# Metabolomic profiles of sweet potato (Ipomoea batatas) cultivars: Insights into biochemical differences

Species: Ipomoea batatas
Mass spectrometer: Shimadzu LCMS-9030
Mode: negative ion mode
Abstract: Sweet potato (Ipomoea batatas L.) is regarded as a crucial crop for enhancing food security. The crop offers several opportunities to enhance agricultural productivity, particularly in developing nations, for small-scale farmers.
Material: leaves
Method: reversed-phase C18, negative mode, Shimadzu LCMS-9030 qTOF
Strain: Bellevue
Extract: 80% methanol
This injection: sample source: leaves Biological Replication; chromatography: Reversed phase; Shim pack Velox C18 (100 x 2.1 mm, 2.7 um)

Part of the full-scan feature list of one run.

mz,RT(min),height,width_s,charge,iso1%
515.2471,4.77,8.6e2,1,-,-
661.2476,4.78,8.5e2,6,-,-
575.2149,4.78,1.4e3,4,-,-
731.3279,4.78,1.4e3,6,1,36
208.1422,4.78,1.1e3,5,-,-
741.3565,4.79,1.2e3,6,-,-
537.1026,4.79,3.3e3,51,1,38
775.3552,4.79,1.2e3,4,-,-
735.3803,4.80,9.2e2,4,-,-
785.3829,4.81,1.3e3,6,1,52
495.2249,4.81,1.0e3,7,-,-
733.3667,4.81,1.0e3,6,-,-
571.4003,4.81,8.8e2,6,-,-
539.2151,4.82,2.1e3,5,-,-
447.2588,4.82,8.7e2,6,-,-
453.2140,4.83,1.3e3,5,-,-
563.2788,4.83,1.2e3,5,-,-
871.4194,4.84,1.5e3,6,-,-
395.0091,4.84,1.1e3,2,-,-
285.2074,4.85,1.1e3,5,-,-
489.2144,4.85,8.8e2,6,-,-
516.7240,4.85,1.0e3,5,-,-
538.7373,4.86,2.1e3,5,-,-
239.1289,4.86,1.5e3,5,-,-
522.2486,4.86,8.7e2,8,-,-
516.2224,4.87,1.7e3,6,-,-
538.2356,4.87,3.3e3,6,-,-
915.4463,4.87,9.9e2,5,-,-
236.1056,4.88,2.1e3,5,1,23
221.1545,4.88,1.4e3,4,-,-
223.1104,4.88,1.2e3,8,-,-
591.3031,4.88,1.2e3,13,-,-
598.2810,4.88,9.2e2,5,-,-
287.2231,4.88,1.5e3,5,-,-
539.2380,4.88,1.3e3,3,-,-
361.1636,4.89,2.7e3,6,1,27
395.0101,4.89,1.3e3,6,-,-
351.1349,4.89,8.5e2,5,-,-
321.1380,4.90,2.9e3,6,-,-
413.1954,4.91,1.2e3,9,-,-
663.2666,4.91,1.0e3,6,-,-
309.1714,4.93,8.7e2,9,-,-
311.1865,4.97,2.4e3,5,-,-
488.4096,4.97,1.1e3,2,-,-
971.4881,4.97,2.6e3,5,1,52
453.2267,4.97,1.5e3,5,-,-
543.1989,4.97,1.2e3,5,-,-
488.3797,4.97,1.2e3,2,-,-
567.2226,4.97,1.1e3,5,-,-
993.4696,4.98,2.0e3,4,-,-
505.2665,4.98,1.6e3,5,-,-
689.2029,4.98,9.5e2,6,-,-
583.2169,4.98,3.1e3,6,1,29
194.0821,4.98,1.1e3,5,-,-
585.1656,4.98,9.5e2,6,-,-
463.2555,4.98,2.1e3,6,-,-
441.2502,4.98,1.5e3,6,-,-
994.4758,4.99,1.0e3,4,-,-
509.2383,5.00,2.7e3,5,-,-
621.2145,5.00,2.0e3,6,1,36
605.2974,5.00,9.7e2,5,-,-
309.2069,5.01,9.4e2,6,-,-
727.2405,5.03,1.3e3,5,1,40
487.3788,5.04,1.8e3,3,-,-
479.2054,5.04,2.2e3,8,-,-
341.2338,5.04,1.1e3,12,-,-
435.2163,5.05,3.5e3,8,1,29
573.3291,5.09,1.4e3,7,-,-
126.9046,5.11,1.4e3,38,-,-
604.2857,5.13,1.3e3,6,-,-
737.3618,5.13,1.6e3,7,-,-
603.2821,5.15,3.5e3,6,-,-
595.3345,5.15,1.3e3,5,-,-
648.2757,5.15,2.9e3,6,1,32
669.2551,5.16,9.6e2,6,-,-
449.1746,5.16,1.1e3,6,-,-
459.2031,5.17,1.1e3,6,-,-
251.1653,5.19,1.6e3,5,-,-
403.1778,5.21,8.5e2,5,-,-
522.2805,5.21,1.5e3,5,-,-
477.2259,5.22,1.0e3,7,-,-
593.1326,5.23,2.2e3,6,1,34
565.2784,5.25,8.9e2,11,-,-
733.3449,5.26,8.9e2,5,-,-
523.2919,5.26,2.0e3,11,-,-
551.1806,5.27,8.5e2,6,-,-
697.3676,5.27,1.3e3,5,-,-
661.2838,5.27,9.0e2,8,-,-
561.2730,5.28,2.0e3,5,1,38
653.4432,5.29,1.1e3,6,-,-
549.1048,5.29,2.0e3,6,1,43
562.2126,5.29,1.4e3,6,-,-
741.3933,5.29,1.3e3,6,-,-
749.4182,5.30,1.2e3,3,-,-
629.1968,5.30,1.0e3,7,-,-
493.3494,5.33,1.9e3,3,-,-
573.3289,5.33,1.2e3,6,-,-
594.2686,5.34,8.5e2,5,-,-
593.2648,5.35,2.2e3,12,-,-
253.1033,5.35,1.1e3,5,-,-
471.2607,5.36,1.5e3,7,-,-
575.3077,5.39,2.0e3,11,-,-
287.2425,5.39,9.4e2,4,-,-
469.2450,5.40,8.7e2,8,-,-
354.2267,5.40,9.2e2,6,-,-
377.1957,5.41,9.2e2,6,-,-
448.2430,5.47,2.9e3,6,-,-
450.2583,5.48,2.2e3,5,-,-
469.2217,5.49,1.2e3,4,-,-
360.2760,5.49,1.6e3,6,-,-
561.2920,5.50,9.1e2,3,-,-
326.2060,5.51,1.1e3,6,-,-
505.2810,5.51,1.3e3,6,-,-
387.2866,5.52,9.5e2,6,-,-
469.2446,5.53,9.6e2,8,-,-
479.2447,5.53,9.4e2,3,-,-
471.2605,5.53,1.7e3,6,-,-
429.2497,5.56,1.3e3,10,-,-
447.1351,5.62,1.9e3,7,-,-
112.9854,5.66,1.0e3,3,-,-
651.2469,5.67,1.5e3,6,-,-
463.2018,5.67,2.6e3,7,1,24
360.2759,5.68,1.5e3,5,-,-
233.1546,5.68,1.9e3,5,-,-
311.2228,5.68,1.4e3,6,-,-
291.1969,5.71,1.6e3,5,-,-
693.3355,5.74,1.2e3,6,-,-
429.2501,5.75,2.1e3,11,1,32
631.2769,5.75,9.0e2,6,-,-
472.2641,5.76,1.3e3,5,-,-
431.2447,5.78,3.2e3,5,-,-
221.1546,5.79,1.3e3,6,-,-
433.2600,5.79,1.6e3,6,-,-
432.2483,5.79,1.0e3,5,-,-
577.3599,5.81,9.4e2,6,-,-
711.2346,5.82,1.3e3,6,-,-
707.3512,5.90,1.8e3,5,-,-
315.2547,5.90,1.1e3,7,-,-
269.1312,5.91,1.2e3,5,-,-
353.1785,5.93,1.1e3,10,-,-
631.2784,5.93,8.7e2,5,-,-
673.2168,5.99,1.5e3,5,1,58
362.2029,5.99,8.3e2,5,-,-
741.1481,6.00,1.0e3,5,-,-
361.2000,6.00,2.5e3,6,-,-
393.1388,6.00,8.8e2,5,-,-
429.1879,6.00,8.8e2,5,-,-
461.2317,6.01,1.9e3,14,-,-
531.2817,6.01,1.2e3,7,-,-
707.3520,6.03,1.9e3,5,1,44
673.3457,6.04,1.1e3,8,-,-
291.1967,6.05,2.2e3,6,-,-
709.3227,6.05,1.1e3,7,-,-
132.9231,6.05,8.4e2,15,-,-
884.4250,6.06,8.6e2,4,-,-
529.2481,6.06,1.2e3,5,-,-
464.2740,6.07,2.1e3,6,-,-
250.1448,6.09,2.7e3,5,-,-
695.3506,6.09,1.3e3,6,-,-
549.2380,6.10,8.6e2,8,-,-
720.2254,6.10,3.4e3,6,1,55
627.2111,6.10,2.2e3,5,1,56
315.2544,6.12,1.3e3,5,-,-
341.1790,6.13,8.8e2,5,-,-
263.1655,6.15,9.8e2,4,-,-
461.2334,6.16,1.4e3,5,-,-
463.2476,6.17,1.4e3,8,-,-
549.2663,6.17,1.1e3,1,-,-
547.2694,6.17,1.4e3,2,-,-
883.4200,6.17,1.3e3,7,1,51
819.1839,6.17,9.6e2,3,-,-
545.2979,6.18,1.4e3,3,-,-
721.6373,6.19,1.3e3,1,-,-
792.3638,6.19,9.4e2,16,-,-
721.7644,6.19,2.6e3,1,-,-
733.2388,6.19,1.3e3,3,-,-
675.5464,6.20,1.4e3,1,-,-
808.4769,6.20,2.4e3,3,-,-
713.4939,6.20,2.0e3,2,-,-
712.4911,6.20,1.9e3,2,-,-
675.2513,6.20,1.5e3,2,-,-
721.2639,6.20,1.5e3,5,-,-
841.3264,6.20,1.4e3,18,1,41
809.4625,6.20,1.2e3,2,-,-
793.4483,6.20,9.5e2,1,-,-
726.3746,6.20,9.2e2,6,-,-
678.3703,6.20,2.5e3,14,-,-
724.7711,6.20,1.2e3,3,1,28
676.6048,6.20,1.0e3,1,-,-
415.1464,6.21,3.7e3,7,-,-
722.2130,6.21,3.6e3,7,2,70
676.5120,6.21,1.7e3,2,-,-
721.9676,6.21,3.5e3,6,-,-
722.2716,6.21,3.1e3,6,-,-
739.3610,6.21,2.9e3,7,-,-
722.8122,6.21,2.6e3,5,3,195
724.1344,6.21,1.3e3,4,1,51
675.6211,6.21,1.1e3,1,-,-
766.3961,6.21,1.0e3,14,-,-
714.4853,6.21,8.8e2,2,-,-
725.3779,6.21,3.7e3,14,-,-
722.6544,6.21,3.3e3,6,-,-
721.8358,6.21,3.2e3,4,1,73
721.8988,6.21,2.8e3,6,-,-
807.4538,6.21,1.7e3,5,-,-
675.2225,6.21,1.6e3,1,-,-
789.4961,6.21,1.1e3,6,-,-
724.9470,6.21,1.1e3,6,2,66
723.7415,6.22,2.9e3,2,1,27
723.5421,6.22,2.7e3,3,-,-
723.6556,6.22,2.6e3,5,-,-
791.3031,6.22,2.0e3,16,1,45
724.8326,6.22,1.0e3,5,-,-
725.4952,6.22,8.7e2,5,2,55
744.3500,6.22,8.3e2,6,-,-
724.2605,6.22,1.7e3,2,-,-
718.3365,6.22,8.6e2,2,-,-
722.0925,6.23,3.4e3,6,2,121
723.0652,6.23,3.3e3,6,-,-
722.3041,6.23,2.9e3,7,-,-
765.3929,6.23,2.1e3,14,-,-
713.4855,6.23,1.8e3,3,-,-
774.2884,6.23,1.2e3,4,-,-
721.8739,6.23,1.1e3,1,-,-
724.1037,6.23,9.7e2,5,-,-
416.1500,6.23,9.2e2,6,-,-
675.1930,6.23,8.4e2,1,-,-
675.7164,6.23,8.4e2,3,-,-
723.1330,6.23,3.1e3,4,-,-
722.6225,6.23,3.0e3,6,-,-
722.7475,6.23,2.8e3,4,-,-
722.7805,6.23,2.6e3,7,2,124
397.0431,6.23,1.8e3,4,-,-
723.6125,6.23,1.8e3,15,-,-
724.1649,6.23,1.5e3,6,-,-
675.5309,6.23,3.3e3,4,1,42
721.6469,6.23,3.3e3,4,-,-
722.8756,6.23,2.0e3,6,-,-
676.4808,6.23,1.9e3,4,-,-
787.3505,6.23,1.5e3,14,1,47
811.3231,6.23,1.5e3,7,-,-
715.3421,6.24,3.4e3,15,1,39
722.6854,6.24,2.8e3,6,-,-
724.2777,6.24,2.2e3,3,-,-
723.4797,6.24,1.9e3,7,-,-
722.9053,6.24,1.8e3,2,-,-
675.2408,6.24,1.6e3,2,1,59
793.4510,6.24,1.5e3,1,-,-
724.4557,6.24,1.2e3,2,-,-
723.7482,6.24,2.8e3,5,-,-
723.5708,6.24,2.7e3,6,-,-
743.3471,6.24,1.7e3,16,-,-
675.2659,6.24,1.4e3,1,-,-
719.2253,6.24,1.1e3,2,-,-
718.2356,6.24,1.1e3,2,-,-
721.8638,6.24,2.7e3,2,-,-
808.4470,6.24,2.0e3,3,-,-
724.0363,6.24,1.4e3,13,-,-
723.3236,6.25,3.4e3,7,1,48
740.3644,6.25,9.8e2,14,-,-
676.2089,6.25,9.3e2,4,-,-
712.4555,6.25,9.2e2,4,-,-
723.7950,6.25,2.0e3,7,-,-
713.4648,6.25,1.3e3,5,-,-
677.1649,6.25,8.6e2,4,-,-
715.3023,6.25,8.6e2,2,-,-
789.5162,6.26,1.2e3,2,-,-
777.2874,6.26,3.7e3,17,-,-
676.5502,6.26,1.4e3,3,-,-
983.5629,6.26,9.2e2,6,1,73
723.9706,6.27,1.6e3,4,-,-
775.3457,6.27,1.3e3,6,-,-
675.2278,6.27,1.1e3,1,-,-
808.4571,6.27,2.0e3,2,-,-
676.5192,6.27,1.4e3,3,-,-
793.4488,6.27,1.4e3,1,-,-
791.1752,6.28,1.2e3,4,-,-
723.9435,6.28,1.2e3,3,-,-
713.2828,6.28,8.8e2,5,-,-
721.7427,6.28,1.4e3,4,-,-
808.5057,6.28,1.1e3,3,-,-
789.1748,6.29,2.5e3,4,-,-
704.2311,6.29,1.5e3,5,1,57
847.3115,6.29,9.0e2,5,-,-
807.5153,6.29,9.0e2,2,-,-
295.2280,6.29,1.6e3,4,-,-
723.7642,6.29,1.3e3,2,-,-
774.2923,6.29,1.1e3,5,-,-
753.2204,6.29,1.1e3,5,-,-
547.2695,6.29,1.1e3,2,-,-
790.1757,6.30,1.7e3,4,-,-
697.3675,6.30,3.7e3,3,1,39
703.2281,6.30,2.4e3,5,-,-
676.5120,6.31,1.5e3,1,-,-
545.2983,6.31,9.9e2,3,-,-
721.6558,6.31,1.3e3,3,-,-
789.5312,6.31,9.3e2,6,-,-
808.4565,6.32,2.0e3,2,-,-
721.2178,6.32,1.0e3,3,-,-
781.3240,6.32,1.8e3,16,-,-
712.4738,6.32,1.8e3,4,-,-
723.9074,6.32,1.2e3,7,-,-
724.5773,6.32,1.1e3,5,-,-
757.3435,6.33,3.4e3,16,-,-
807.4891,6.33,2.5e3,7,-,-
725.4963,6.33,1.2e3,8,-,-
676.4755,6.33,1.1e3,1,-,-
559.3067,6.33,9.9e2,3,-,-
677.1289,6.33,8.6e2,4,-,-
776.2896,6.33,3.4e3,15,-,-
443.1417,6.33,2.8e3,7,1,27
789.5142,6.33,1.2e3,1,-,-
677.0415,6.33,9.6e2,2,-,-
723.7676,6.33,1.8e3,3,2,125
715.2962,6.33,1.0e3,4,-,-
725.0342,6.33,9.6e2,5,-,-
724.8312,6.33,9.2e2,6,-,-
796.3037,6.34,1.8e3,16,-,-
780.3283,6.34,1.6e3,18,-,-
724.0019,6.34,1.5e3,2,-,-
722.4633,6.34,1.4e3,2,-,-
858.3459,6.34,1.4e3,16,-,-
722.6540,6.34,3.2e3,7,1,70
722.6866,6.34,3.0e3,6,-,-
721.8987,6.34,2.9e3,6,3,100
398.1390,6.34,2.0e3,6,-,-
722.9349,6.34,1.8e3,5,-,-
722.9065,6.34,1.6e3,4,-,-
461.1517,6.34,1.2e3,5,-,-
723.2899,6.35,3.3e3,7,-,-
722.9675,6.35,3.3e3,7,-,-
721.8707,6.35,2.2e3,5,-,-
723.8325,6.35,2.0e3,4,-,-
724.0726,6.35,1.3e3,4,-,-
724.9066,6.35,1.1e3,5,-,-
744.3508,6.35,9.3e2,8,-,-
725.5370,6.35,8.8e2,6,-,-
724.5451,6.35,8.5e2,7,-,-
723.0341,6.35,3.0e3,7,-,-
724.4907,6.35,2.3e3,3,2,53
722.8759,6.35,2.2e3,5,-,-
792.3062,6.35,9.2e2,7,-,-
724.6120,6.35,1.2e3,3,-,-
677.1605,6.35,1.1e3,3,-,-
722.6225,6.36,3.5e3,6,-,-
722.0929,6.36,3.5e3,6,-,-
722.0660,6.36,3.4e3,6,-,-
721.9674,6.36,3.3e3,6,-,-
397.0498,6.36,2.0e3,3,-,-
713.4657,6.36,1.4e3,1,-,-
676.4767,6.36,1.3e3,2,-,-
722.2721,6.36,2.7e3,6,-,-
722.8130,6.36,2.7e3,6,-,-
722.8423,6.36,2.3e3,6,-,-
722.1520,6.36,2.9e3,6,-,-
808.4683,6.36,2.5e3,5,-,-
758.3470,6.36,1.4e3,15,-,-
724.8666,6.36,1.0e3,13,-,-
723.6980,6.37,2.1e3,7,1,40
721.7435,6.37,1.5e3,3,-,-
725.4569,6.37,8.8e2,7,-,-
724.3269,6.37,1.6e3,4,-,-
724.1646,6.37,1.4e3,7,-,-
477.2860,6.37,8.5e2,7,-,-
721.6465,6.38,3.2e3,4,-,-
721.8597,6.38,2.8e3,1,-,-
721.7994,6.38,2.7e3,6,-,-
724.1324,6.38,1.6e3,4,-,-
774.2844,6.38,1.0e3,13,-,-
676.1398,6.38,9.0e2,1,-,-
677.2541,6.38,8.6e2,4,-,-
713.4824,6.38,1.8e3,2,-,-
675.2233,6.38,1.8e3,3,-,-
793.4535,6.38,1.7e3,2,-,-
676.5381,6.38,1.2e3,2,-,-
794.4451,6.38,1.1e3,2,-,-
861.2849,6.38,9.4e2,18,-,-
857.3426,6.38,2.7e3,17,-,-
724.2960,6.38,1.7e3,7,-,-
724.1053,6.38,1.2e3,4,-,-
675.6237,6.38,1.1e3,3,-,-
807.5147,6.39,9.9e2,2,-,-
723.1358,6.39,2.1e3,3,-,-
675.4915,6.39,1.6e3,5,-,-
721.1763,6.39,1.1e3,2,-,-
445.2603,6.39,9.4e2,7,-,-
779.2844,6.40,1.7e3,17,-,-
676.4969,6.40,1.6e3,2,-,-
778.2898,6.40,1.6e3,16,-,-
793.4319,6.40,1.3e3,7,-,-
721.6149,6.40,1.3e3,2,-,-
712.4922,6.40,1.1e3,2,-,-
701.2849,6.41,1.9e3,9,-,-
721.6763,6.41,1.3e3,2,-,-
676.5133,6.42,1.7e3,2,-,-
391.2609,6.42,1.0e3,6,-,-
724.2036,6.42,1.8e3,8,-,-
563.2546,6.42,1.8e3,14,-,-
833.1652,6.42,1.2e3,4,-,-
793.4696,6.42,1.0e3,2,-,-
